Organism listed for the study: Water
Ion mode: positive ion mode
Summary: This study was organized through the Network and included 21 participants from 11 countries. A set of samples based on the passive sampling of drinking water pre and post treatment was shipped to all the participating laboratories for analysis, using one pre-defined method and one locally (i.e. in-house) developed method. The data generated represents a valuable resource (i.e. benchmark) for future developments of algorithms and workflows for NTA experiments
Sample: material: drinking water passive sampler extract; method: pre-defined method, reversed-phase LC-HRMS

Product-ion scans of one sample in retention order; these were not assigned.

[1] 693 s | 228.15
[
55.0523 | 73
55.0544 | 44
57.0682 | 325
67.0530 | 33
71.0846 | 180
77.0356 | 56
77.0381 | 50
79.0508 | 56
79.0546 | 41
80.9707 | 52
81.0668 | 32
81.0706 | 35
91.0497 | 79
91.0524 | 109
93.0687 | 95
95.0852 | 35
98.9818 | 999
105.0670 | 70
119.0834 | 56
121.0615 | 42
129.0670 | 39
129.0718 | 35
143.0831 | 36
144.1733 | 205
144.1801 | 49
145.1002 | 37
209.1530 | 33
224.1246 | 50
]

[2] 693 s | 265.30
[
55.0523 | 30
55.0544 | 14
57.0693 | 366
58.0705 | 13
71.0834 | 229
72.0846 | 13
72.0882 | 23
98.9818 | 38
105.0684 | 20
107.0838 | 13
109.0994 | 13
119.0864 | 17
131.0827 | 16
140.0666 | 16
143.0848 | 17
144.1716 | 223
145.0985 | 14
145.1746 | 35
145.1780 | 23
155.0824 | 17
157.0993 | 16
159.1151 | 19
171.1123 | 17
173.0939 | 13
256.2986 | 999
257.3019 | 146
257.3064 | 120
258.3049 | 16
]

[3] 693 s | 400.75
[
57.0693 | 91
164.9132 | 194
164.9186 | 256
164.9258 | 154
180.8907 | 102
180.8944 | 92
354.3282 | 245
354.3361 | 516
354.3414 | 432
354.3467 | 262
354.3520 | 100
355.3304 | 116
355.3383 | 230
355.3436 | 204
372.3460 | 999
372.3595 | 425
373.3354 | 214
373.3462 | 228
373.3516 | 243
373.3571 | 205
373.3625 | 104
383.1859 | 94
383.2189 | 91
385.2000 | 128
385.2303 | 112
387.1780 | 106
389.1888 | 88
399.2113 | 89
]

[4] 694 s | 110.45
[
55.0534 | 16
58.0651 | 205
59.0728 | 53
62.9529 | 61
62.9552 | 91
62.9619 | 342
64.9251 | 12
65.0372 | 15
67.0518 | 13
77.0356 | 18
77.0381 | 13
79.0521 | 11
80.9720 | 999
93.0443 | 21
98.9846 | 153
]

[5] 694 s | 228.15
[
55.0523 | 70
55.0544 | 54
57.0682 | 335
57.0724 | 66
58.0673 | 41
67.0530 | 48
69.0681 | 58
71.0846 | 228
77.0368 | 78
77.0405 | 47
79.0521 | 94
80.9720 | 52
81.0693 | 59
91.0511 | 88
93.0674 | 143
95.0838 | 47
98.9832 | 999
105.0670 | 101
105.0713 | 46
111.0420 | 36
115.0524 | 38
119.0803 | 37
119.0834 | 50
119.0864 | 54
131.0811 | 47
144.1716 | 182
145.1002 | 40
224.1268 | 42
]

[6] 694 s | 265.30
[
55.0534 | 29
57.0693 | 394
71.0846 | 250
71.0893 | 37
91.0524 | 19
95.0838 | 19
98.9832 | 60
105.0655 | 27
107.0853 | 34
119.0803 | 19
119.0818 | 19
131.0811 | 18
133.0979 | 19
143.0831 | 17
144.1750 | 229
144.1801 | 67
145.0968 | 19
145.1746 | 21
145.1780 | 21
145.1814 | 23
157.1011 | 22
159.1151 | 19
173.0939 | 19
183.1159 | 17
256.2986 | 999
257.2997 | 154
257.3042 | 173
258.3094 | 27
]

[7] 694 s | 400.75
[
57.0693 | 79
88.0726 | 78
102.0925 | 77
106.0882 | 70
164.9168 | 234
164.9204 | 170
164.9258 | 123
186.9061 | 75
327.0747 | 77
327.0797 | 90
343.0697 | 71
343.0801 | 111
343.0879 | 96
354.3308 | 614
354.3361 | 536
355.3304 | 82
355.3383 | 161
355.3436 | 114
372.3460 | 999
373.1265 | 86
373.3462 | 258
373.3516 | 261
373.3571 | 213
374.3478 | 92
385.2414 | 78
389.1888 | 83
390.2530 | 112
399.2113 | 83
]

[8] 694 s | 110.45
[
55.0544 | 13
58.0641 | 184
59.0718 | 45
62.9296 | 11
62.9574 | 135
62.9619 | 354
65.0360 | 12
77.0356 | 11
79.0521 | 12
80.9720 | 999
91.0524 | 11
93.0430 | 13
98.9818 | 138
]

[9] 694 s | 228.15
[
55.0513 | 56
55.0534 | 68
57.0693 | 201
67.0507 | 37
71.0834 | 125
77.0356 | 57
77.0381 | 52
79.0521 | 58
80.9707 | 48
81.0680 | 38
81.0706 | 39
91.0511 | 81
93.0647 | 53
93.0674 | 82
93.0714 | 49
95.0811 | 45
98.9832 | 999
105.0670 | 48
107.0461 | 50
111.0405 | 35
119.0803 | 39
119.0849 | 47
121.0631 | 37
121.1017 | 41
144.1717 | 117
144.1767 | 59
145.1002 | 40
174.0482 | 35
]

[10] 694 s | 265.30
[
55.0513 | 29
57.0693 | 310
69.0669 | 39
71.0834 | 284
81.0680 | 31
98.9818 | 72
98.9874 | 25
105.0670 | 34
105.0713 | 27
119.0834 | 27
129.0671 | 33
131.0844 | 30
133.0979 | 33
140.0649 | 44
144.1717 | 229
144.1750 | 249
145.0952 | 32
145.1729 | 31
145.1763 | 47
171.1142 | 30
171.1197 | 29
173.1327 | 29
256.3009 | 999
257.2907 | 45
257.2975 | 114
257.3020 | 155
257.3087 | 100
263.0829 | 41
]

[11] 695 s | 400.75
[
57.0682 | 66
88.0753 | 102
133.0995 | 81
137.0937 | 73
164.9114 | 84
164.9168 | 164
164.9204 | 152
164.9258 | 79
164.9294 | 70
327.0722 | 86
327.0823 | 71
343.0775 | 202
343.0931 | 72
354.3177 | 149
354.3335 | 431
354.3467 | 287
355.3357 | 179
355.3410 | 109
372.3460 | 999
372.3542 | 736
373.1266 | 124
373.1347 | 117
373.3354 | 88
373.3435 | 222
373.3490 | 225
373.3571 | 189
374.3533 | 101
377.2106 | 75
]

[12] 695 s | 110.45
[
51.0219 | 11
55.0523 | 19
58.0641 | 277
59.0664 | 11
59.0718 | 68
62.9262 | 14
62.9285 | 16
62.9307 | 14
62.9351 | 13
62.9574 | 184
62.9619 | 379
64.9251 | 14
64.9274 | 11
65.0372 | 21
67.0530 | 19
77.0369 | 23
79.0521 | 13
80.9720 | 999
91.0524 | 11
93.0443 | 23
98.9832 | 185
]

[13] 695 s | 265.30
[
55.0523 | 47
57.0682 | 387
67.0530 | 40
69.0669 | 64
71.0834 | 285
71.0893 | 47
72.0882 | 39
95.0852 | 41
98.9790 | 74
98.9832 | 130
105.0670 | 53
107.0824 | 50
119.0834 | 46
131.0844 | 62
140.0683 | 50
144.1683 | 193
144.1734 | 251
144.1818 | 54
145.0985 | 51
145.1019 | 41
157.1029 | 47
173.0939 | 49
256.2672 | 40
256.2986 | 999
257.2929 | 79
257.2997 | 173
257.3042 | 203
258.3050 | 41
]

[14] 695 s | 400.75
[
69.0692 | 100
88.0726 | 110
106.0824 | 117
109.1023 | 118
164.9168 | 205
186.9100 | 90
327.0722 | 112
343.0801 | 309
344.0845 | 132
354.3362 | 704
355.3410 | 124
365.0628 | 99
372.3460 | 999
373.1347 | 263
373.1971 | 77
373.3544 | 289
374.3506 | 83
377.1888 | 157
379.2063 | 102
387.1753 | 77
393.2427 | 114
397.2000 | 101
399.2114 | 85
]

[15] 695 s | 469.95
[
164.9168 | 319
164.9240 | 343
437.2082 | 196
439.1888 | 720
439.1947 | 999
439.2006 | 442
439.2123 | 337
439.2211 | 203
440.1926 | 266
440.2043 | 193
440.2102 | 186
440.2191 | 193
441.2299 | 212
443.1516 | 186
445.2493 | 186
448.2580 | 192
448.2669 | 185
448.2758 | 305
449.2513 | 216
453.2114 | 201
453.2233 | 175
455.2159 | 176
455.2398 | 250
459.1871 | 207
461.2078 | 180
463.2419 | 177
467.2267 | 188
467.2358 | 224
]

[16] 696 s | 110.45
[
55.0523 | 23
55.0544 | 21
58.0640 | 330
59.0718 | 69
62.9273 | 24
62.9318 | 16
62.9362 | 17
62.9396 | 23
62.9496 | 50
62.9518 | 72
62.9552 | 94
62.9585 | 180
62.9618 | 329
64.9263 | 19
65.0360 | 18
65.0383 | 19
67.0518 | 23
69.0681 | 10
77.0368 | 21
79.0521 | 15
80.9720 | 999
91.0524 | 14
93.0416 | 24
98.9832 | 164
]

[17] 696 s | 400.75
[
88.0726 | 97
164.9186 | 244
164.9240 | 156
327.0771 | 99
343.0826 | 769
344.0818 | 121
344.0870 | 141
344.0974 | 119
354.3361 | 608
354.3493 | 143
355.3383 | 108
358.1063 | 121
365.0627 | 149
372.3459 | 999
372.3676 | 119
373.1183 | 280
373.1265 | 419
373.1319 | 302
373.2024 | 125
373.3353 | 97
373.3462 | 239
373.3516 | 156
373.3570 | 139
373.3624 | 132
374.1305 | 140
389.1943 | 100
391.2130 | 147
395.1127 | 95
]

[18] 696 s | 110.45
[
51.0219 | 11
55.0533 | 25
58.0640 | 329
59.0718 | 86
62.9262 | 16
62.9284 | 22
62.9318 | 27
62.9507 | 49
62.9541 | 100
62.9563 | 126
62.9618 | 370
64.9251 | 19
65.0383 | 25
66.0315 | 12
67.0530 | 21
69.0436 | 11
77.0368 | 26
79.0521 | 20
79.0546 | 13
80.9732 | 999
91.0524 | 16
91.0551 | 14
93.0430 | 32
98.9818 | 147
103.9533 | 16
]

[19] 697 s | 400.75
[
88.0739 | 109
164.9186 | 203
325.0695 | 93
327.0797 | 92
343.0826 | 999
344.0844 | 269
354.3334 | 316
355.3330 | 142
358.1063 | 211
359.1059 | 125
365.0546 | 154
372.3432 | 734
373.1265 | 679
373.3462 | 204
374.1250 | 155
381.2016 | 86
389.1832 | 91
395.1127 | 151
395.2243 | 116
]

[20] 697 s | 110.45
[
55.0523 | 28
58.0640 | 294
59.0717 | 81
62.9273 | 26
62.9318 | 17
62.9351 | 22
62.9373 | 13
62.9407 | 13
62.9507 | 56
62.9540 | 83
62.9618 | 282
64.9240 | 14
64.9263 | 20
65.0349 | 16
65.0371 | 24
66.0315 | 13
67.0518 | 18
69.0447 | 11
77.0368 | 19
79.0533 | 14
80.9720 | 999
91.0524 | 16
91.0550 | 11
93.0430 | 22
98.9832 | 152
]

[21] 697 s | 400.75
[
164.9185 | 196
297.0787 | 72
325.0720 | 95
327.0721 | 82
343.0774 | 999
344.0818 | 233
354.3413 | 211
355.3462 | 67
358.1036 | 281
359.1058 | 69
365.0599 | 141
372.3432 | 477
373.1319 | 582
373.3515 | 100
374.1304 | 164
375.1793 | 66
380.0841 | 66
381.1550 | 107
383.2215 | 82
389.1915 | 93
390.2584 | 98
395.1015 | 140
]

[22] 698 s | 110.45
[
51.0219 | 15
55.0533 | 27
58.0640 | 295
59.0717 | 96
62.9273 | 30
62.9340 | 21
62.9485 | 49
62.9529 | 69
62.9563 | 131
62.9618 | 259
64.9251 | 22
64.9285 | 12
65.0360 | 25
65.0383 | 19
66.0327 | 11
67.0541 | 19
77.0368 | 28
77.0393 | 21
79.0520 | 22
80.9732 | 999
91.0497 | 12
91.0524 | 21
91.0550 | 11
93.0443 | 30
98.9832 | 152
103.9547 | 10
]

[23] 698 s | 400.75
[
164.9167 | 104
164.9203 | 116
164.9258 | 137
325.0695 | 107
343.0644 | 177
343.0774 | 999
343.0982 | 127
344.0792 | 188
344.0844 | 246
344.0922 | 158
354.3334 | 107
354.3387 | 101
358.0930 | 121
358.1010 | 120
358.1063 | 175
358.1169 | 89
365.0546 | 150
365.0626 | 172
365.0707 | 102
372.3405 | 194
372.3459 | 131
372.3540 | 108
373.1292 | 526
373.1373 | 285
374.1277 | 192
380.0759 | 85
395.1071 | 137
395.1154 | 140
]

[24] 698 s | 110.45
[
51.0219 | 16
53.0368 | 11
55.0512 | 19
55.0533 | 25
58.0640 | 285
59.0717 | 83
62.9295 | 35
62.9340 | 20
62.9395 | 18
62.9462 | 46
62.9551 | 98
62.9585 | 126
62.9618 | 343
64.9262 | 16
65.0360 | 27
65.0382 | 24
66.0315 | 11
67.0529 | 23
69.0423 | 11
77.0368 | 23
77.0405 | 15
79.0532 | 18
80.9732 | 999
91.0523 | 20
93.0429 | 27
98.9831 | 151
103.9532 | 12
]

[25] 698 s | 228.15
[
55.0543 | 112
57.0681 | 64
58.0629 | 46
59.0491 | 45
69.0680 | 41
77.0368 | 64
79.0033 | 41
79.0520 | 63
80.9707 | 49
81.0680 | 40
91.0496 | 52
91.0523 | 74
91.0563 | 46
93.0686 | 86
95.0851 | 41
96.0554 | 41
98.9831 | 999
103.9990 | 46
105.0654 | 41
105.0683 | 52
107.0474 | 38
119.0848 | 48
132.0326 | 50
174.0499 | 205
174.0536 | 229
176.0428 | 39
176.0484 | 71
176.0540 | 43
]

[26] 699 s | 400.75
[
164.9184 | 174
297.0713 | 74
325.0718 | 83
327.0845 | 67
343.0824 | 999
344.0842 | 210
345.0901 | 51
354.3332 | 65
358.1060 | 142
365.0624 | 165
372.3456 | 117
373.1289 | 453
374.1275 | 103
375.1247 | 48
380.0839 | 57
385.1970 | 49
389.1884 | 47
393.2172 | 48
395.1124 | 129
]

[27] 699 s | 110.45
[
51.0209 | 14
55.0179 | 10
55.0523 | 26
58.0640 | 369
59.0717 | 116
62.9284 | 32
62.9317 | 31
62.9340 | 18
62.9562 | 128
62.9618 | 284
64.9251 | 24
65.0360 | 19
65.0382 | 20
66.0326 | 11
67.0518 | 19
67.0552 | 16
69.0423 | 14
69.0447 | 13
69.0680 | 12
77.0368 | 24
79.0545 | 20
80.9732 | 999
91.0510 | 18
91.0536 | 18
93.0429 | 21
93.0456 | 21
98.9831 | 142
103.9532 | 11
]

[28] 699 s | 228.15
[
55.0523 | 102
55.0554 | 72
57.0660 | 65
57.0692 | 78
58.0629 | 80
67.0541 | 68
77.0368 | 112
79.0508 | 85
91.0523 | 121
91.0550 | 108
93.0686 | 131
98.9831 | 999
105.0669 | 107
107.0474 | 65
107.0823 | 85
111.0449 | 79
119.0848 | 109
120.0534 | 76
121.0630 | 64
132.0310 | 74
133.0994 | 113
145.0984 | 64
146.0214 | 72
147.1142 | 71
161.0938 | 124
174.0536 | 396
176.0502 | 125
176.0558 | 70
]

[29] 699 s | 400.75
[
121.0985 | 106
164.9184 | 157
164.9220 | 172
164.9256 | 164
211.0228 | 97
325.0693 | 114
343.0824 | 999
343.0876 | 801
343.0954 | 277
344.0764 | 162
344.0816 | 146
344.0868 | 170
344.0920 | 152
344.0972 | 153
358.1007 | 159
358.1087 | 204
365.0597 | 207
365.0704 | 135
369.1211 | 103
372.3375 | 98
372.3456 | 108
373.1208 | 494
373.1289 | 489
373.1696 | 99
374.1248 | 141
374.1356 | 145
395.1041 | 116
395.1124 | 134
]

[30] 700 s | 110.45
[
51.0219 | 12
53.0368 | 11
55.0533 | 29
58.0640 | 359
59.0717 | 86
62.9273 | 24
62.9295 | 28
62.9317 | 24
62.9340 | 18
62.9395 | 17
62.9574 | 123
62.9618 | 321
64.9251 | 19
65.0360 | 20
65.0394 | 16
66.0326 | 16
67.0529 | 22
77.0368 | 26
79.0520 | 22
80.9732 | 999
91.0497 | 13
91.0537 | 19
93.0429 | 26
93.0456 | 28
98.9831 | 142
103.9561 | 12
]

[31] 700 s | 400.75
[
121.1001 | 70
164.9203 | 212
180.8886 | 77
325.0744 | 92
327.0821 | 92
328.0602 | 76
343.0824 | 999
344.0842 | 160
344.0947 | 170
358.1114 | 159
365.0598 | 163
372.3457 | 106
373.1263 | 402
374.1248 | 105
375.1791 | 73
375.2090 | 67
379.1978 | 78
387.1778 | 72
387.2137 | 82
389.2301 | 70
395.1041 | 109
395.1153 | 111
]

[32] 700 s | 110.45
[
51.0219 | 17
55.0512 | 23
58.0640 | 326
59.0717 | 91
62.9273 | 31
62.9340 | 19
62.9362 | 18
62.9418 | 20
62.9507 | 50
62.9540 | 85
62.9562 | 140
62.9618 | 351
64.9251 | 18
65.0360 | 24
66.0326 | 13
67.0529 | 25
77.0368 | 25
79.0508 | 20
79.0533 | 17
80.9732 | 999
91.0497 | 16
91.0523 | 21
93.0429 | 27
93.0456 | 19
98.9817 | 142
103.9532 | 10
]

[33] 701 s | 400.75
[
109.1008 | 127
164.9167 | 232
164.9203 | 334
164.9275 | 216
297.0762 | 122
327.0770 | 113
327.0846 | 121
343.0694 | 405
343.0798 | 999
343.0850 | 742
343.0928 | 379
344.0790 | 205
344.0869 | 196
358.1008 | 256
358.1061 | 145
365.0544 | 128
365.0598 | 167
372.3457 | 142
373.1100 | 189
373.1181 | 227
373.1236 | 451
373.1290 | 511
373.1371 | 211
374.1248 | 169
374.1302 | 170
385.2356 | 141
395.1069 | 125
395.1125 | 148
]

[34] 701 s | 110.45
[
51.0209 | 24
55.0523 | 41
58.0640 | 446
59.0717 | 107
62.9284 | 38
62.9373 | 17
62.9395 | 19
62.9417 | 39
62.9518 | 78
62.9540 | 86
62.9573 | 146
62.9618 | 316
64.9262 | 29
65.0360 | 30
66.0303 | 19
66.0338 | 16
67.0518 | 22
67.0541 | 21
69.0435 | 15
70.0644 | 13
77.0380 | 32
79.0495 | 13
79.0532 | 25
80.9732 | 999
91.0510 | 23
93.0415 | 33
98.9817 | 149
98.9845 | 131
]

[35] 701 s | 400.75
[
73.0448 | 174
164.9094 | 198
164.9184 | 351
164.9220 | 397
180.8980 | 163
189.1272 | 159
306.8505 | 151
327.0769 | 215
343.0798 | 999
343.0850 | 523
343.0901 | 488
344.0789 | 186
344.0868 | 223
358.0981 | 226
358.1034 | 161
365.0570 | 198
365.0597 | 198
365.0651 | 210
373.1180 | 357
373.1262 | 473
373.1343 | 471
373.1831 | 155
374.1248 | 158
375.2089 | 149
385.1969 | 197
385.2245 | 167
397.2388 | 170
399.2137 | 153
]

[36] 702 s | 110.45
[
51.0229 | 19
55.0523 | 40
58.0640 | 527
59.0717 | 149
62.9273 | 57
62.9317 | 34
62.9384 | 19
62.9417 | 21
62.9440 | 41
62.9484 | 41
62.9529 | 66
62.9551 | 91
62.9618 | 306
64.9262 | 32
65.0348 | 25
65.0371 | 36
66.0326 | 16
67.0518 | 39
77.0355 | 41
77.0380 | 37
79.0520 | 31
80.9732 | 999
91.0510 | 20
91.0536 | 25
93.0429 | 43
93.0456 | 30
98.9817 | 141
103.9546 | 23
]

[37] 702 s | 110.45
[
51.0219 | 23
55.0158 | 15
55.0533 | 43
58.0640 | 748
59.0717 | 188
62.9284 | 93
62.9351 | 23
62.9373 | 24
62.9496 | 60
62.9518 | 73
62.9552 | 97
62.9618 | 269
64.9251 | 50
65.0371 | 58
66.0327 | 28
67.0530 | 48
69.0424 | 34
77.0368 | 53
79.0520 | 37
79.0545 | 32
80.9732 | 999
86.0919 | 18
91.0524 | 33
93.0443 | 55
93.0470 | 20
98.9818 | 138
103.9533 | 16
103.9576 | 15
]

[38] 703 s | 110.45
[
51.0209 | 49
55.0513 | 69
55.0544 | 74
58.0640 | 964
59.0717 | 407
62.9284 | 241
62.9307 | 116
62.9351 | 50
62.9418 | 41
62.9440 | 52
62.9485 | 51
62.9507 | 66
62.9529 | 66
62.9552 | 93
62.9585 | 137
62.9618 | 267
64.9251 | 77
65.0371 | 78
66.0315 | 38
67.0530 | 62
69.0447 | 36
77.0368 | 78
79.0533 | 69
80.9732 | 999
91.0524 | 50
93.0402 | 52
93.0430 | 89
98.9818 | 179
]

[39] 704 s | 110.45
[
51.0219 | 49
55.0533 | 99
58.0640 | 999
59.0717 | 254
62.9284 | 136
62.9351 | 27
62.9373 | 22
62.9429 | 22
62.9451 | 33
62.9473 | 31
62.9540 | 91
62.9574 | 118
62.9607 | 171
64.9251 | 47
65.0371 | 80
66.0326 | 48
67.0529 | 69
69.0435 | 26
77.0380 | 84
79.0508 | 40
79.0533 | 52
80.9719 | 688
91.0483 | 29
91.0537 | 50
93.0429 | 71
98.9818 | 104
103.9518 | 37
103.9547 | 25
]

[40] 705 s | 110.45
[
51.0209 | 27
53.0358 | 29
55.0502 | 52
55.0533 | 77
58.0640 | 999
59.0706 | 232
59.0728 | 233
62.9284 | 224
62.9373 | 32
62.9507 | 26
62.9540 | 38
62.9607 | 140
64.9251 | 56
64.9274 | 37
64.9296 | 27
65.0349 | 48
65.0371 | 79
66.0315 | 26
67.0529 | 68
69.0435 | 29
77.0368 | 89
79.0533 | 39
79.0558 | 41
80.9719 | 363
91.0523 | 45
93.0416 | 87
98.9804 | 56
98.9831 | 58
]

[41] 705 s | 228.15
[
55.0523 | 734
57.0682 | 351
58.0640 | 253
59.0469 | 282
69.0680 | 382
77.0368 | 374
79.0533 | 448
81.0680 | 340
91.0510 | 502
93.0659 | 415
93.0686 | 414
95.0838 | 258
98.9818 | 474
98.9845 | 413
101.9988 | 288
105.0683 | 547
107.0823 | 264
119.0833 | 502
121.0630 | 340
129.0670 | 265
131.0827 | 290
133.0978 | 545
133.1010 | 512
147.1143 | 398
161.0938 | 935
170.1513 | 298
175.1091 | 297
212.2011 | 999
]

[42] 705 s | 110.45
[
51.0209 | 39
51.0239 | 24
55.0533 | 81
58.0640 | 999
59.0718 | 282
62.9273 | 175
62.9463 | 36
62.9496 | 23
62.9541 | 53
62.9563 | 55
62.9619 | 76
64.9251 | 54
65.0372 | 61
66.0304 | 24
66.0327 | 38
67.0530 | 78
69.0436 | 38
69.0459 | 19
70.0645 | 22
77.0356 | 67
77.0381 | 65
79.0521 | 56
80.9720 | 374
91.0524 | 63
93.0430 | 81
93.0470 | 30
98.9818 | 48
103.9547 | 34
]

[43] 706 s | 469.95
[
164.9168 | 630
164.9204 | 999
164.9258 | 391
180.8887 | 179
180.8982 | 220
184.8887 | 246
367.8010 | 277
439.2093 | 188
439.2446 | 250
441.2239 | 233
441.2357 | 186
443.2166 | 193
443.2254 | 295
443.2343 | 277
443.2402 | 270
445.2552 | 183
448.2609 | 224
448.2758 | 182
451.2022 | 201
451.2201 | 221
452.2644 | 197
453.2202 | 180
455.2307 | 204
457.2037 | 183
457.2187 | 210
459.2261 | 234
459.2441 | 354
467.2478 | 199
]

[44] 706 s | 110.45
[
51.0229 | 45
53.0369 | 25
55.0513 | 96
55.0533 | 89
56.9410 | 27
58.0640 | 999
59.0718 | 302
62.9273 | 206
62.9496 | 23
62.9552 | 24
62.9619 | 75
64.9263 | 56
65.0372 | 96
66.0315 | 41
66.0338 | 27
66.0361 | 23
67.0507 | 67
67.0530 | 73
69.0424 | 25
69.0459 | 31
77.0368 | 85
79.0521 | 61
80.9720 | 335
91.0537 | 71
93.0416 | 75
98.9818 | 60
103.9519 | 25
103.9547 | 31
]

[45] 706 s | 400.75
[
72.0798 | 516
88.0739 | 106
164.9150 | 178
327.0721 | 104
327.0797 | 91
354.3308 | 498
355.3330 | 113
355.3383 | 190
372.3297 | 260
372.3432 | 930
372.3487 | 999
372.3649 | 173
373.3326 | 96
373.3435 | 228
373.3489 | 234
373.3543 | 250
375.2174 | 96
377.1969 | 105
377.2432 | 91
377.2487 | 212
377.2542 | 240
377.2623 | 462
377.2732 | 163
377.2787 | 119
378.2582 | 106
378.2637 | 106
378.2719 | 109
399.1832 | 97
]

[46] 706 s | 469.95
[
133.0849 | 170
142.9388 | 180
149.0241 | 242
164.9186 | 999
180.8906 | 455
184.8906 | 180
311.1246 | 332
367.8090 | 190
439.1798 | 224
441.2445 | 259
441.7961 | 196
443.2432 | 351
448.2609 | 290
448.2758 | 306
449.2720 | 221
451.2052 | 201
453.2172 | 280
455.2397 | 350
455.2757 | 172
459.2020 | 200
467.2539 | 220
]

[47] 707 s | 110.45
[
51.0220 | 36
55.0523 | 80
58.0641 | 999
59.0718 | 275
62.9285 | 188
62.9329 | 34
62.9541 | 39
62.9574 | 50
62.9596 | 72
64.9240 | 49
64.9263 | 45
65.0349 | 53
65.0372 | 71
66.0327 | 44
67.0507 | 60
67.0530 | 63
77.0356 | 68
77.0381 | 58
79.0533 | 46
79.0558 | 26
80.9720 | 270
91.0524 | 57
91.0551 | 38
93.0430 | 61
93.0457 | 51
98.9790 | 30
98.9818 | 39
98.9846 | 40
]

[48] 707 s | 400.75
[
70.0645 | 64
72.0787 | 327
72.0811 | 284
88.0726 | 74
88.0753 | 56
102.0882 | 80
164.9186 | 62
354.3204 | 58
354.3336 | 427
354.3441 | 327
355.3279 | 55
355.3384 | 93
355.3464 | 72
355.3517 | 74
372.3244 | 69
372.3461 | 999
372.3651 | 126
373.1944 | 48
373.3463 | 217
373.3517 | 233
373.3599 | 149
374.3533 | 67
377.2352 | 50
377.2625 | 287
377.2734 | 222
378.2556 | 72
378.2665 | 70
378.2747 | 92
]

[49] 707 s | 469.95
[
164.9168 | 999
164.9222 | 794
180.8907 | 230
180.8983 | 168
311.1173 | 167
311.1272 | 157
437.2258 | 150
439.1918 | 195
439.2448 | 166
441.2093 | 141
441.7874 | 149
441.7993 | 223
443.2019 | 281
443.2315 | 166
448.2640 | 230
448.2729 | 161
448.2849 | 161
449.2781 | 176
451.2471 | 145
453.0650 | 143
455.2249 | 179
455.2309 | 143
455.2399 | 258
457.2399 | 147
457.2459 | 157
459.1781 | 156
463.2390 | 163
463.2692 | 148
]

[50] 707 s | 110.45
[
51.0220 | 61
55.0534 | 116
58.0641 | 999
59.0718 | 276
62.9273 | 210
62.9507 | 39
62.9530 | 40
62.9574 | 69
62.9608 | 88
62.9630 | 83
64.9240 | 62
65.0372 | 80
65.0395 | 71
66.0338 | 38
67.0530 | 87
69.0424 | 28
77.0381 | 106
79.0521 | 50
79.0546 | 46
80.9733 | 362
91.0511 | 64
91.0551 | 42
93.0403 | 52
93.0444 | 93
98.9818 | 61
98.9846 | 51
103.9519 | 36
103.9548 | 32
]

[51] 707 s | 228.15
[
55.0523 | 800
55.0544 | 640
57.0682 | 502
58.0641 | 393
67.0542 | 564
69.0681 | 394
77.0356 | 664
77.0381 | 525
79.0533 | 485
81.0693 | 359
83.0838 | 403
91.0538 | 802
93.0687 | 876
95.0839 | 419
98.9818 | 442
98.9846 | 347
105.0670 | 499
119.0466 | 531
119.0834 | 527
119.0880 | 356
121.0600 | 366
129.0655 | 359
131.0828 | 442
133.1011 | 413
142.0741 | 362
212.1952 | 673
212.1993 | 999
212.2074 | 441
]
